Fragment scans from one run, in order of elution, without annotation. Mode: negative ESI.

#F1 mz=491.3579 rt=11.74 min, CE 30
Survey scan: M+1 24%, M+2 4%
176.9872 24
201.1732 19
201.1916 22
203.8979 16
214.2449 16
391.2343 100
409.2487 47

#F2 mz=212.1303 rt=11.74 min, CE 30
92.0489 29
134.0263 5
136.0423 21
140.9999 28
146.0960 44
148.1117 100
156.0109 20

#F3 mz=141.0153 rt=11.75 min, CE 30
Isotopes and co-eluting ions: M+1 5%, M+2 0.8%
96.6073 100
139.4543 94

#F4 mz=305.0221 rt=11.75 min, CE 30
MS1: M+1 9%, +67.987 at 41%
99.0046 2
141.0154 100
141.0498 5
197.1864 2

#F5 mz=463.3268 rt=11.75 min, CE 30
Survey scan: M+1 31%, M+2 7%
115.1006 4
174.9912 9
198.1003 19
217.0023 100
217.0382 18
299.0060 5
331.2661 20
403.3062 85

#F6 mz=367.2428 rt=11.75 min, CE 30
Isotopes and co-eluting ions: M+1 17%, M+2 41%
73.9971 6
174.9912 28
202.9858 100
217.0016 91

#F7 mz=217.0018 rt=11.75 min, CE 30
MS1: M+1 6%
132.9803 5
156.9415 4
174.9910 100
217.0018 77

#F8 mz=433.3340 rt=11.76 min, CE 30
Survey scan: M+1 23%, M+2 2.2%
90.9050 26
118.9671 27
143.1626 22
198.0235 30
198.0410 58
304.2252 27
331.2648 100
373.3121 46

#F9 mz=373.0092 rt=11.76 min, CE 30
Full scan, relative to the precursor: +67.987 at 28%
126.9996 100
127.0359 2
141.0154 72
141.0514 3
331.2658 25

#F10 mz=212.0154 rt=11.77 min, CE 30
92.0490 34
134.0264 6
136.0422 25
140.9999 33
146.0959 50
148.1117 100
156.0106 22

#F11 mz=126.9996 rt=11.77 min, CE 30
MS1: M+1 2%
90.2890 87
94.1143 100
120.5177 93

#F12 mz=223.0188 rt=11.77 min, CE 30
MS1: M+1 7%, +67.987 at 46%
99.0047 4
141.0153 100
141.0524 2

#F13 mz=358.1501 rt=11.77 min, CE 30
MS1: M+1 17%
101.1243 2
166.0312 14
184.0421 100
242.8518 2
273.9772 2
298.1292 50

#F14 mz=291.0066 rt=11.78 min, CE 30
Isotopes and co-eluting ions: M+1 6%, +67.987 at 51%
126.9997 100
141.0153 41
197.8792 3

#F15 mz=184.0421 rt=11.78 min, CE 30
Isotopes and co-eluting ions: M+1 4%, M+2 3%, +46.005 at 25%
76.9685 6
78.9840 1
94.9790 4
164.0150 1
166.0318 12
166.0860 2
182.0266 2
184.0421 100

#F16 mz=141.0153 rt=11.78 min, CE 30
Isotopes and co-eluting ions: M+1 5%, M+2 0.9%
84.6687 86
99.1729 100
104.8049 91

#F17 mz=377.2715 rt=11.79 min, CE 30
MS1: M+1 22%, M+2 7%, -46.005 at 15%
88.0191 80
176.1837 62
201.1831 94
205.2372 100
328.6882 75

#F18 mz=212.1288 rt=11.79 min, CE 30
92.0490 31
134.0268 6
136.0423 20
141.0000 38
146.0960 47
148.1116 100
156.0109 18

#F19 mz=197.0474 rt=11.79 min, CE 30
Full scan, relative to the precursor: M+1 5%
94.9791 11
115.0386 24
115.0751 100
129.0539 12
176.9278 24

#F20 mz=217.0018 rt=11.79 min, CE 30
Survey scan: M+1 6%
132.9805 5
156.9413 2
174.9910 100
217.0019 74

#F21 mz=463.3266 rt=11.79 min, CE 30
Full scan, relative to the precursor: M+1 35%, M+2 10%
174.9900 6
198.9704 24
217.0019 100
217.0385 10
299.0056 7
331.2654 9
403.3053 76

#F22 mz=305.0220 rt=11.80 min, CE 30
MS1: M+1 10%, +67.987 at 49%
141.0154 100
141.0519 4

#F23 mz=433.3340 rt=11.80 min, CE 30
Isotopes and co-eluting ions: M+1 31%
118.9685 32
181.1764 27
200.2483 47
331.2680 100
373.3113 36
383.0095 25

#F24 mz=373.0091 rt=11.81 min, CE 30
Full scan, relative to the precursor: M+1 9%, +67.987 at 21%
126.9997 100
127.0360 3
141.0153 74
141.0514 3
209.0040 2
331.2664 16

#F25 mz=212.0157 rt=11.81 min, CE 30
92.0490 35
136.0422 25
141.0000 33
146.0960 48
148.1116 100
156.0109 22

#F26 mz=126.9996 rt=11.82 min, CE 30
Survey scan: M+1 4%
94.1062 100

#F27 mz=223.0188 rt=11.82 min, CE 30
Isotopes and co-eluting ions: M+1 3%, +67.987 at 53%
99.0049 4
141.0154 100
141.0518 2

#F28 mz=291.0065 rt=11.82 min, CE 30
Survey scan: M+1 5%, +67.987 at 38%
126.9997 100
141.0154 44

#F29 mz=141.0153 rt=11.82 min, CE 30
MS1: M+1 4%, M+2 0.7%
104.2322 100
125.7588 99

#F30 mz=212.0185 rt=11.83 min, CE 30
92.0490 29
134.0268 8
136.0420 21
140.9998 33
146.0959 44
148.1116 100
156.0110 23

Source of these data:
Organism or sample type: Homo sapiens
Acquired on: Thermo Q Exactive Plus Orbitrap
Run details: material: jejunum lumen supernatant; time: time point 17; method: CSH, negative mode; factor: Time point 17
Dataset: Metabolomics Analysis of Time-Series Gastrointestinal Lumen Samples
